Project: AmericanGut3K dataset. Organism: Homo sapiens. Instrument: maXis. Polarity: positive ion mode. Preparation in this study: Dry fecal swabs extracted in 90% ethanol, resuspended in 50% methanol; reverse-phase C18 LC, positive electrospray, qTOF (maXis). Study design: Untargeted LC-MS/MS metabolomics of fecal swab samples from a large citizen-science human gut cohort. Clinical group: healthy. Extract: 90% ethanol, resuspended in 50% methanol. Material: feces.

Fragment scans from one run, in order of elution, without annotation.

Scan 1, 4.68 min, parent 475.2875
103.065: 77, 126.089: 85, 151.098: 122, 160.119: 80, 164.151: 170, 173.142: 130, 175.098: 69, 227.089: 69, 245.077: 122, 277.002: 66, 299.055: 69, 311.183: 69, 330.223: 93, 332.220: 88, 371.262: 141, 411.202: 111, 413.174: 111, 430.285: 114, 439.137: 80, 472.146: 72, 472.335: 90, 475.291: 1000

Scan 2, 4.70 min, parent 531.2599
91.056: 67, 99.987: 57, 141.069: 62, 153.089: 80, 165.120: 76, 183.114: 60, 233.019: 85, 248.010: 64, 249.163: 92, 265.134: 92, 282.825: 67, 314.927: 64, 335.182: 57, 349.253: 69, 401.753: 64, 423.293: 57, 449.460: 64, 503.175: 57, 510.493: 69, 527.264: 85, 529.306: 92, 531.260: 1000

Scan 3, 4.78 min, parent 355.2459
200.141: 72, 236.093: 88, 242.083: 118, 293.206: 61, 327.181: 50, 337.214: 121, 353.122: 80, 355.248: 1000

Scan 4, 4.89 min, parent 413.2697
115.074: 59, 118.052: 50, 167.142: 61, 171.140: 56, 173.139: 76, 202.135: 56, 209.084: 65, 223.115: 56, 271.099: 87, 283.111: 65, 294.101: 52, 295.122: 74, 351.206: 48, 379.166: 54, 394.298: 174, 411.032: 52, 411.139: 98, 411.202: 69, 411.241: 104, 411.312: 67, 411.490: 52, 413.268: 1000

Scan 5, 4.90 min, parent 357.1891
95.087: 95, 112.967: 76, 113.060: 68, 117.072: 49, 121.103: 70, 149.089: 57, 150.033: 89, 165.037: 57, 173.063: 87, 179.107: 57, 202.081: 62, 210.132: 79, 248.198: 54, 267.128: 68, 271.098: 68, 272.126: 68, 273.138: 60, 292.225: 87, 323.238: 51, 355.131: 114, 355.251: 211, 357.189: 1000

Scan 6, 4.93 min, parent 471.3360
89.060: 44, 171.139: 1000, 172.141: 59, 453.307: 178

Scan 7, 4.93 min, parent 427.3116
89.060: 93, 133.084: 41, 171.139: 1000, 172.141: 190, 409.282: 129

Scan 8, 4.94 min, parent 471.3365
171.139: 1000, 172.143: 99, 453.308: 175, 471.339: 40

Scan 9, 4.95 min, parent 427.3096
171.139: 1000, 172.142: 110, 177.115: 69, 409.281: 144, 410.284: 94

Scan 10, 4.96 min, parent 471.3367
133.086: 42, 171.138: 1000, 172.142: 85, 453.305: 175, 454.314: 49

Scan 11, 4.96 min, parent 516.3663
133.086: 41, 171.139: 1000, 172.143: 137, 497.333: 178, 498.334: 57, 514.358: 197

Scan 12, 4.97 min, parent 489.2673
120.082: 71, 132.981: 63, 133.070: 47, 133.101: 55, 167.100: 51, 169.108: 69, 174.117: 73, 221.137: 53, 235.131: 51, 251.000: 61, 279.157: 49, 364.173: 73, 415.237: 63, 421.820: 57, 431.175: 47, 440.321: 49, 442.356: 49, 444.164: 51, 446.249: 47, 487.098: 47, 487.363: 63, 489.266: 1000

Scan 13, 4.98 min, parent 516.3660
133.087: 41, 171.139: 1000, 172.142: 63, 497.332: 151, 498.337: 52, 514.358: 206

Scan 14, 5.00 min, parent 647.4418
89.060: 75, 133.088: 64, 171.140: 1000, 172.144: 109, 629.410: 121, 630.422: 70, 647.440: 131

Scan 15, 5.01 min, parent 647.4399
89.061: 93, 133.087: 49, 171.138: 1000, 172.143: 138, 177.111: 41, 629.413: 207, 630.420: 79, 647.441: 310

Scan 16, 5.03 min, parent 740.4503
120.082: 18, 148.115: 20, 171.140: 27, 177.110: 17, 259.123: 16, 304.794: 19, 382.170: 20, 383.225: 16, 431.174: 17, 463.226: 14, 518.783: 17, 569.309: 15, 585.814: 24, 589.250: 16, 595.327: 57, 653.327: 24, 721.495: 19, 736.524: 24, 737.366: 25, 737.478: 19, 737.511: 19, 740.447: 1000

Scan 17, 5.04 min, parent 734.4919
89.061: 61, 133.089: 67, 171.139: 1000, 172.143: 142, 673.425: 48, 717.467: 134, 718.477: 70, 734.490: 798

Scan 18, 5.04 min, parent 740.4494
90.063: 22, 161.046: 17, 171.143: 22, 172.146: 30, 179.940: 15, 222.043: 16, 394.267: 16, 401.833: 18, 515.168: 15, 539.515: 18, 542.207: 15, 546.176: 15, 590.330: 19, 590.815: 15, 595.339: 40, 673.509: 20, 681.744: 16, 687.425: 16, 736.037: 17, 737.516: 17, 740.447: 1000

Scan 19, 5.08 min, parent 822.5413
89.061: 78, 125.095: 69, 130.086: 69, 133.082: 58, 171.021: 78, 171.139: 1000, 172.142: 260, 215.166: 96, 275.133: 53, 296.097: 67, 355.127: 65, 383.244: 73, 410.203: 65, 433.226: 82, 489.678: 78, 526.967: 73, 644.846: 76, 659.826: 60, 717.474: 56, 719.890: 58, 819.456: 56, 822.533: 608

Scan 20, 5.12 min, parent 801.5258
411.200: 46, 411.251: 1000, 412.255: 299, 413.265: 158, 414.272: 51, 799.504: 45

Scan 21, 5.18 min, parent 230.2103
172.091: 289, 193.977: 458, 197.053: 289, 202.216: 1000, 212.202: 771, 213.183: 301, 213.204: 385

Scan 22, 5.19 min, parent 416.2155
119.087: 1000, 120.092: 177, 135.080: 145, 281.156: 44

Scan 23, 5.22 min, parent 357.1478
113.113: 74, 149.062: 74, 193.140: 97, 195.175: 66, 199.143: 60, 224.902: 80, 243.213: 94, 255.209: 54, 262.187: 68, 275.177: 71, 281.179: 46, 285.220: 54, 318.121: 71, 332.177: 63, 332.202: 91, 333.154: 57, 333.193: 60, 341.251: 88, 355.258: 211, 357.148: 1000

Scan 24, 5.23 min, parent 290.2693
88.076: 68, 95.049: 55, 122.081: 55, 133.100: 68, 145.050: 89, 184.206: 49, 191.024: 77, 227.203: 80, 228.207: 135, 242.250: 166, 243.252: 52, 249.186: 77, 264.081: 95, 271.185: 61, 271.221: 126, 288.243: 49, 290.272: 1000

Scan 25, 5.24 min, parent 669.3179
93.066: 83, 103.069: 89, 156.929: 101, 170.013: 80, 227.266: 80, 281.229: 110, 323.267: 98, 357.148: 1000, 358.153: 160, 373.140: 92, 386.254: 83, 425.176: 123, 437.194: 80, 473.579: 80, 491.252: 83, 491.319: 86, 557.300: 95, 581.686: 95, 608.256: 83, 613.340: 110, 622.830: 104, 651.376: 89

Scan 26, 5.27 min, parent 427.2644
142.088: 54, 229.223: 64, 254.248: 111, 285.243: 1000, 286.247: 225, 408.251: 188, 427.266: 80

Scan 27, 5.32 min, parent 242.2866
85.104: 198, 112.089: 86, 115.939: 66, 207.111: 83, 209.194: 66, 213.161: 102, 227.167: 89, 239.837: 76, 242.286: 1000

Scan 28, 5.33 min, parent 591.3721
89.060: 82, 165.104: 79, 170.109: 107, 181.108: 91, 183.177: 76, 226.113: 85, 241.137: 82, 267.198: 107, 269.206: 88, 292.940: 104, 332.207: 72, 388.149: 79, 393.245: 107, 445.267: 94, 479.240: 97, 527.996: 79, 545.931: 85, 566.097: 82, 588.345: 101, 589.226: 82, 589.350: 226, 591.367: 1000

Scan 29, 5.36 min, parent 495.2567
75.044: 109, 87.048: 129, 101.061: 106, 119.086: 172, 121.101: 126, 133.100: 169, 163.152: 149, 175.147: 132, 184.073: 126, 191.107: 106, 235.171: 265, 248.774: 106, 257.074: 109, 334.233: 136, 339.147: 132, 375.214: 285, 377.230: 129, 435.227: 258, 437.217: 169, 474.777: 136, 493.212: 116, 495.259: 1000

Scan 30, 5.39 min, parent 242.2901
79.047: 714, 85.101: 1000, 97.067: 857, 113.117: 714, 125.099: 686, 144.092: 543, 148.118: 857, 164.147: 743, 223.068: 600

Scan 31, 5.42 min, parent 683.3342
149.094: 62, 160.036: 62, 166.088: 78, 175.158: 83, 215.136: 65, 237.119: 88, 239.074: 88, 249.045: 78, 305.248: 86, 357.148: 1000, 358.131: 75, 371.163: 637, 372.164: 80, 388.151: 124, 404.206: 83, 426.908: 101, 468.171: 88, 509.029: 60, 607.352: 65, 640.380: 60, 679.462: 205, 680.463: 117

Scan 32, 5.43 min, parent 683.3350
133.084: 142, 142.067: 71, 181.050: 71, 227.170: 81, 255.142: 107, 266.889: 79, 283.182: 92, 318.105: 79, 323.253: 137, 335.171: 183, 357.148: 1000, 358.155: 160, 371.164: 427, 372.174: 254, 373.167: 117, 375.157: 137, 399.175: 79, 474.210: 74, 679.453: 178, 680.386: 117, 681.274: 99, 681.448: 74

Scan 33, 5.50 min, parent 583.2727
136.119: 75, 147.079: 82, 202.168: 77, 260.217: 75, 320.233: 90, 331.251: 101, 343.187: 75, 345.118: 119, 371.172: 157, 401.232: 121, 402.236: 75, 461.254: 255, 463.225: 165, 463.269: 98, 521.265: 180, 523.257: 134, 523.308: 95, 525.248: 82, 558.021: 227, 580.281: 90, 581.292: 1000, 583.276: 791

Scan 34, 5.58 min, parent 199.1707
102.094: 41, 138.132: 66, 199.169: 1000

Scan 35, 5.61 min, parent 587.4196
133.088: 43, 199.170: 1000, 200.174: 132, 569.392: 88, 570.397: 44, 587.421: 128

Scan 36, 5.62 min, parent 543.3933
89.060: 47, 199.170: 1000, 200.173: 126, 525.365: 149, 526.364: 43, 543.395: 75

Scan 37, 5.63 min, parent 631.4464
89.060: 49, 133.086: 46, 199.171: 1000, 200.174: 107, 613.414: 139, 631.450: 132

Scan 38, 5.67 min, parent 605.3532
89.059: 260, 107.084: 375, 133.085: 271, 163.147: 396, 169.035: 375, 172.116: 416, 189.127: 260, 199.170: 302, 218.113: 260, 222.147: 448, 256.110: 323, 332.857: 292, 347.189: 323, 349.225: 323, 416.265: 312, 423.272: 292, 451.229: 323, 494.137: 333, 547.331: 323, 553.862: 292, 556.349: 1000, 602.409: 583

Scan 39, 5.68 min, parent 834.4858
117.093: 43, 133.086: 115, 137.037: 41, 177.104: 46, 189.082: 46, 197.140: 63, 199.170: 275, 200.174: 163, 217.119: 56, 372.182: 49, 431.167: 44, 706.371: 46, 719.489: 78, 737.504: 1000, 738.507: 868, 739.509: 131, 743.260: 54, 759.543: 63

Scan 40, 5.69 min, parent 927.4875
177.107: 120, 207.052: 56, 252.104: 74, 371.162: 68, 379.168: 56, 393.235: 64, 394.217: 60, 493.146: 72, 585.805: 70, 807.537: 141, 825.561: 195, 826.550: 518, 827.565: 265, 827.696: 58, 828.567: 143, 847.490: 78, 847.625: 179, 900.463: 104, 919.551: 62, 922.009: 74, 923.931: 62, 927.495: 1000

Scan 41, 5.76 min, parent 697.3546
87.047: 53, 124.090: 53, 189.022: 47, 193.108: 47, 202.114: 48, 256.969: 52, 271.204: 50, 277.001: 53, 371.166: 1000, 372.168: 205, 373.163: 63, 484.772: 47, 519.763: 50, 520.829: 53, 538.293: 48, 553.547: 47, 577.355: 62, 605.425: 105, 625.849: 68, 659.926: 70, 695.368: 48, 695.429: 55

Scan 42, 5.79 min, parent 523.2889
104.109: 208, 112.118: 208, 133.085: 195, 133.104: 177, 134.111: 257, 135.123: 186, 203.179: 403, 204.183: 248, 213.136: 199, 241.185: 164, 282.323: 164, 283.173: 181, 286.192: 173, 343.224: 164, 403.244: 265, 405.221: 212, 463.270: 385, 465.240: 283, 520.357: 230, 521.237: 208, 521.272: 327, 523.285: 1000

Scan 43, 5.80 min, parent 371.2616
96.997: 35, 121.102: 35, 133.096: 34, 136.088: 34, 147.083: 39, 149.135: 34, 157.041: 34, 157.102: 32, 161.098: 66, 175.113: 111, 191.105: 36, 199.153: 71, 209.031: 34, 217.163: 57, 235.172: 211, 236.174: 42, 249.197: 53, 309.194: 34, 330.202: 41, 352.251: 70, 369.230: 50, 371.257: 1000

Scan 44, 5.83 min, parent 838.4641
213.126: 90, 214.112: 93, 233.964: 87, 240.126: 87, 281.124: 93, 424.193: 87, 437.203: 240, 453.318: 112, 454.285: 128, 473.181: 120, 473.295: 90, 498.260: 193, 517.316: 114, 527.100: 101, 560.823: 87, 737.262: 101, 737.504: 1000, 738.501: 635, 739.514: 232, 740.531: 98, 781.369: 90, 794.408: 98

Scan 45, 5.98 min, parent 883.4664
177.106: 22, 209.009: 24, 239.133: 21, 353.169: 21, 399.030: 21, 401.205: 23, 453.302: 26, 464.234: 28, 636.864: 21, 763.521: 68, 764.523: 53, 766.397: 24, 781.535: 52, 782.536: 249, 783.524: 52, 784.527: 24, 785.561: 24, 803.580: 56, 805.996: 22, 822.751: 30, 881.426: 33, 883.466: 1000

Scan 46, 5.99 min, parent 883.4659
133.085: 38, 135.117: 16, 243.153: 18, 257.246: 22, 480.307: 28, 502.313: 17, 597.873: 18, 763.519: 65, 764.520: 38, 764.749: 20, 781.522: 100, 782.302: 21, 782.381: 21, 782.533: 288, 783.533: 69, 784.538: 19, 803.580: 62, 804.586: 53, 876.349: 17, 880.531: 21, 881.429: 22, 883.468: 1000

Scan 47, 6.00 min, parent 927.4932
164.920: 30, 177.111: 75, 225.092: 29, 371.140: 32, 625.320: 36, 634.820: 28, 686.383: 43, 687.392: 33, 807.562: 31, 825.537: 73, 826.492: 51, 826.563: 370, 827.556: 90, 828.566: 75, 847.596: 82, 866.438: 41, 868.395: 35, 923.037: 35, 923.480: 42, 925.441: 130, 925.569: 34, 927.493: 1000

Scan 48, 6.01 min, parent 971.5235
89.058: 48, 133.091: 71, 339.289: 37, 438.308: 43, 481.330: 35, 541.287: 34, 547.315: 37, 608.330: 34, 664.405: 43, 667.401: 34, 670.410: 41, 688.935: 35, 851.583: 116, 852.562: 80, 869.583: 108, 870.579: 321, 871.582: 125, 872.580: 46, 891.636: 72, 892.623: 59, 951.814: 41, 971.523: 1000

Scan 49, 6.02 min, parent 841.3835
99.125: 57, 177.113: 49, 181.103: 60, 279.208: 124, 352.245: 77, 385.175: 80, 420.229: 53, 441.239: 83, 459.248: 117, 502.291: 260, 714.802: 57, 719.494: 125, 720.507: 81, 721.336: 55, 759.543: 80, 760.532: 84, 779.377: 53, 781.363: 169, 782.373: 69, 783.363: 55, 839.439: 1000, 841.377: 641

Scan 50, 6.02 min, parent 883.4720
133.084: 44, 251.206: 29, 279.220: 29, 345.301: 33, 385.179: 27, 481.258: 34, 502.294: 59, 523.381: 36, 544.333: 60, 648.153: 39, 671.435: 33, 763.530: 68, 763.655: 29, 781.518: 41, 782.534: 226, 783.532: 150, 803.562: 111, 804.583: 72, 820.977: 27, 880.537: 33, 881.406: 73, 883.465: 1000

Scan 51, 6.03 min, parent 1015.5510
99.119: 75, 133.087: 78, 327.184: 67, 332.263: 97, 473.718: 86, 528.291: 75, 651.344: 97, 657.341: 80, 685.363: 67, 788.334: 71, 913.617: 162, 914.613: 435, 915.619: 226, 935.655: 93, 969.059: 91, 976.465: 69, 982.581: 75, 1011.481: 101, 1012.453: 114, 1013.474: 172, 1013.571: 75, 1015.549: 1000

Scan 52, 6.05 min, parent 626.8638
133.085: 94, 223.938: 62, 227.928: 62, 245.937: 75, 247.929: 110, 269.934: 68, 331.958: 120, 542.002: 70, 545.405: 155, 559.021: 67, 563.268: 62, 564.288: 62, 575.887: 135, 578.368: 175, 578.863: 215, 622.035: 64, 623.036: 522, 623.301: 110, 624.030: 1000, 624.308: 209, 625.034: 222, 625.326: 104

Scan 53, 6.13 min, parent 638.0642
80.056: 191, 89.060: 1000, 90.064: 299, 124.080: 225, 133.087: 684, 144.078: 345, 165.092: 236, 166.093: 282, 177.111: 302, 188.108: 248, 199.128: 299, 221.141: 231, 227.199: 362, 230.127: 197, 232.132: 316, 247.206: 385, 291.233: 524, 451.225: 396, 539.294: 217, 630.740: 225, 636.073: 542, 636.406: 536

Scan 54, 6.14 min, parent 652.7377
85.102: 212, 89.059: 1000, 117.090: 133, 133.088: 812, 144.077: 235, 165.092: 246, 166.093: 224, 177.112: 398, 210.125: 145, 221.137: 208, 247.210: 256, 254.138: 145, 311.200: 135, 333.720: 140, 407.202: 157, 451.230: 333, 645.405: 379, 647.066: 207, 647.721: 130, 650.748: 406, 651.078: 510, 652.733: 934

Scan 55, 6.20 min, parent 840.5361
133.084: 15, 227.202: 55, 228.202: 28, 639.356: 31, 836.585: 35, 837.502: 151, 837.577: 15, 838.003: 104, 838.508: 48, 839.003: 30, 840.537: 1000

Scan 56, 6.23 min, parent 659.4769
89.060: 62, 133.087: 72, 227.202: 1000, 228.205: 161, 641.447: 92, 659.476: 152

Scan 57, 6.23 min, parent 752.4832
89.061: 20, 133.086: 18, 227.201: 27, 228.206: 19, 551.305: 37, 749.451: 69, 749.535: 15, 749.952: 59, 750.454: 32, 752.485: 1000

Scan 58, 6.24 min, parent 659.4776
89.061: 56, 133.087: 65, 227.202: 1000, 228.206: 143, 641.448: 94, 659.477: 148

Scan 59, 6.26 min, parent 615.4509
133.087: 67, 227.202: 1000, 228.205: 142, 597.421: 176, 598.424: 59, 615.451: 173

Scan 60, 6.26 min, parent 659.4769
89.060: 58, 133.087: 68, 227.202: 1000, 228.205: 144, 641.446: 90, 659.478: 161
